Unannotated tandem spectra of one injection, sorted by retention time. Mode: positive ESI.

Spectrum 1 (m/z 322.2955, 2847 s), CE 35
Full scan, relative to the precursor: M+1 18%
277.086: 1.00
305.133: 0.62
280.965: 0.58
303.089: 0.56
281.977: 0.42
280.093: 0.40
248.974: 0.29
149.054: 0.23
275.942: 0.19
275.073: 0.19
191.179: 0.14
250.120: 0.13
156.008: 0.11
255.069: 0.09
264.299: 0.09
278.211: 0.09
235.040: 0.09
279.160: 0.08
266.981: 0.06
193.235: 0.06
297.844: 0.06
225.196: 0.05
287.323: 0.05
302.178: 0.05
269.237: 0.05
99.936: 0.05
220.239: 0.04
317.115: 0.04

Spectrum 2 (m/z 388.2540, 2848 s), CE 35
371.182: 1.00
372.170: 0.14

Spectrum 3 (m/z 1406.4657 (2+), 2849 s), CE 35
1336.499: 1.00
1271.478: 0.62
1369.724: 0.44
1327.166: 0.34
1359.227: 0.24

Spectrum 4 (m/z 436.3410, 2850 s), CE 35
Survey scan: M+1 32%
390.910: 1.00
392.015: 0.05
149.053: 0.03

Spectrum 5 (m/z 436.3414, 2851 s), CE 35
390.979: 1.00
392.021: 0.05

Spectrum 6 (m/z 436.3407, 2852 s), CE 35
390.995: 1.00
392.027: 0.04
149.043: 0.03

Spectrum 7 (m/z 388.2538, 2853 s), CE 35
371.168: 1.00
372.168: 0.12

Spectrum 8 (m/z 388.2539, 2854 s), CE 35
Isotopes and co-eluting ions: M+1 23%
371.220: 1.00
372.245: 0.13

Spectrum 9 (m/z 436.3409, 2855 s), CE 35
391.005: 1.00
390.337: 0.14
392.074: 0.04
149.108: 0.03

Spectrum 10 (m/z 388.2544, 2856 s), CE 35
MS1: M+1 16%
371.188: 1.00
372.215: 0.14

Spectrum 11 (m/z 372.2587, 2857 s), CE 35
327.178: 1.00
328.186: 0.15
133.137: 0.03

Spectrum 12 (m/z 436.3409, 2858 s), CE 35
391.062: 1.00
390.458: 0.15
392.005: 0.05
149.034: 0.03
279.016: 0.03

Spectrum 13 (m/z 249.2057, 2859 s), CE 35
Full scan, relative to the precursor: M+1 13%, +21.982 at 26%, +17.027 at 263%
173.038: 1.00
114.963: 0.33
117.081: 0.09
174.172: 0.08
175.070: 0.06
101.024: 0.06
230.988: 0.05

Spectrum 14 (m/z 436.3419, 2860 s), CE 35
390.990: 1.00
390.364: 0.13
391.842: 0.03

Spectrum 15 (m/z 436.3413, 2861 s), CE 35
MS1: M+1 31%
390.977: 1.00
392.094: 0.05

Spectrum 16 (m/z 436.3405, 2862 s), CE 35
390.973: 1.00
392.022: 0.05
148.989: 0.04

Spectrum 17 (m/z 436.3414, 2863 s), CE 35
391.003: 1.00
390.387: 0.10
392.113: 0.06
149.150: 0.03

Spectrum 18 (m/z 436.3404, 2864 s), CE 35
390.948: 1.00
392.064: 0.04

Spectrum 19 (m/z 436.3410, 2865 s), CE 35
390.905: 1.00
391.978: 0.05
149.035: 0.03

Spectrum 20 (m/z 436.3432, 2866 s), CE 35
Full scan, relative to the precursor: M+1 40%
390.946: 1.00
392.088: 0.05

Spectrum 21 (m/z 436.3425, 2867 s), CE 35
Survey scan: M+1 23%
390.960: 1.00
392.015: 0.05
149.122: 0.03

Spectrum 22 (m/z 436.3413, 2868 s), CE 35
390.951: 1.00
392.093: 0.05

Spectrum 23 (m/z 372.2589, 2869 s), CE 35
327.216: 1.00
328.308: 0.15
133.095: 0.03

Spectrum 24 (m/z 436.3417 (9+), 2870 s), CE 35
390.972: 1.00
392.086: 0.05

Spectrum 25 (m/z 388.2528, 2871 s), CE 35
371.196: 1.00
372.177: 0.12

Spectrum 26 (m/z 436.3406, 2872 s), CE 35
390.918: 1.00
391.999: 0.05

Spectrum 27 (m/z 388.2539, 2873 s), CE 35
371.214: 1.00
372.268: 0.15

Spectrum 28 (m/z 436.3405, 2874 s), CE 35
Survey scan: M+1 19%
390.970: 1.00
392.074: 0.05
278.900: 0.03

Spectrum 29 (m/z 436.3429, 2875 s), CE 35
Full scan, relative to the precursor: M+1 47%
390.935: 1.00
392.051: 0.04

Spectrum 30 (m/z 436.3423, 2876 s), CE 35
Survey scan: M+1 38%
390.913: 1.00
392.010: 0.04

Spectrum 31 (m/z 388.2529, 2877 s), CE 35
371.162: 1.00
372.263: 0.13

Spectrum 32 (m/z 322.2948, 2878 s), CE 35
277.069: 1.00
280.965: 0.89
280.160: 0.66
305.098: 0.64
274.972: 0.49
276.018: 0.41
282.106: 0.38
304.140: 0.31
190.987: 0.24
303.209: 0.24
279.096: 0.23
260.997: 0.20
249.137: 0.19
277.929: 0.19
265.306: 0.18
156.052: 0.18
287.213: 0.17
293.232: 0.15
149.064: 0.14
285.968: 0.13
266.255: 0.12
298.683: 0.11
269.338: 0.10
235.181: 0.09
267.202: 0.08
255.081: 0.08
250.223: 0.07
258.195: 0.07

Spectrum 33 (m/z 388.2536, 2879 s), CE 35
371.138: 1.00
372.194: 0.13

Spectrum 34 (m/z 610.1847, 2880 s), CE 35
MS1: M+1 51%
355.018: 1.00
356.027: 0.26
266.970: 0.21
281.053: 0.10
370.952: 0.06
221.150: 0.05
267.987: 0.05
285.007: 0.04
591.189: 0.03

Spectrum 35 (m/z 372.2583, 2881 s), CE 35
327.164: 1.00
328.203: 0.15
133.144: 0.03

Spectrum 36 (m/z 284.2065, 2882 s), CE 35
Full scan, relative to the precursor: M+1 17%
239.097: 1.00
240.111: 0.10

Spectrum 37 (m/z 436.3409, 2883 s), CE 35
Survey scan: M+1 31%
390.971: 1.00
392.035: 0.06
149.022: 0.03

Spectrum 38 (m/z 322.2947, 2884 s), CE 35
277.136: 1.00
280.957: 0.73
304.132: 0.49
280.095: 0.49
275.084: 0.43
276.102: 0.43
248.879: 0.41
305.163: 0.39
303.057: 0.29
287.229: 0.29
149.160: 0.25
191.124: 0.22
282.069: 0.20
312.148: 0.20
265.070: 0.18
300.732: 0.16
278.190: 0.15
259.040: 0.14
216.895: 0.12
298.982: 0.11
156.128: 0.11
269.339: 0.11
193.145: 0.11
208.964: 0.10
171.091: 0.10
293.167: 0.09
137.149: 0.09
299.758: 0.08

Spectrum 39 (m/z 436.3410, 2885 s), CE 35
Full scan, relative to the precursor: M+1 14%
390.944: 1.00
392.069: 0.04

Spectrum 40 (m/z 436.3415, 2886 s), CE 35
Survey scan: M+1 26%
390.963: 1.00
391.983: 0.04

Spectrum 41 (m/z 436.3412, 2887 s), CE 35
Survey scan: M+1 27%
390.967: 1.00
392.038: 0.05

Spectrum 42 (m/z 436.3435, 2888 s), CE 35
390.966: 1.00
149.069: 0.03
392.103: 0.03

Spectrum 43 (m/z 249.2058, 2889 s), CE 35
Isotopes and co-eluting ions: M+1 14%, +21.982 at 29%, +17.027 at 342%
173.038: 1.00
114.963: 0.29
117.036: 0.13
174.057: 0.11
175.040: 0.08
101.090: 0.05
230.999: 0.04

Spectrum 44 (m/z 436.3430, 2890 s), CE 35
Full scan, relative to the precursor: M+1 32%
390.914: 1.00
392.023: 0.05

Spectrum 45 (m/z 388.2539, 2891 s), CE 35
371.233: 1.00
372.155: 0.11

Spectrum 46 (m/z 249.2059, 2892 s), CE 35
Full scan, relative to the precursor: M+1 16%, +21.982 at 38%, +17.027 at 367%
172.990: 1.00
115.010: 0.35
117.087: 0.13
174.052: 0.09
175.029: 0.06
101.017: 0.05
230.956: 0.05

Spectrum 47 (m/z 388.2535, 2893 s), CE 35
371.184: 1.00
372.204: 0.13

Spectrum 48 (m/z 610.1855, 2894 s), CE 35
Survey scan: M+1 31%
355.028: 1.00
356.023: 0.25
267.042: 0.24
281.007: 0.11
221.204: 0.06
370.989: 0.05
284.979: 0.05
268.100: 0.04
250.880: 0.03

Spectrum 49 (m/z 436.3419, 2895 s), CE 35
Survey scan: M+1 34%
390.939: 1.00
392.009: 0.05

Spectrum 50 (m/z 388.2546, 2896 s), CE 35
371.210: 1.00
372.267: 0.14

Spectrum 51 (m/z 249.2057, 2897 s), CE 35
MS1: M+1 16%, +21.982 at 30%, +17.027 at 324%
173.009: 1.00
114.999: 0.32
117.103: 0.13
174.063: 0.11
175.031: 0.07
101.075: 0.06
231.059: 0.05

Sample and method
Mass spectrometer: LTQ-FT (Thermo Fisher Scientific)
Sample: blank injection
Study: Lotus japonicus flower metabolite analysis
Repository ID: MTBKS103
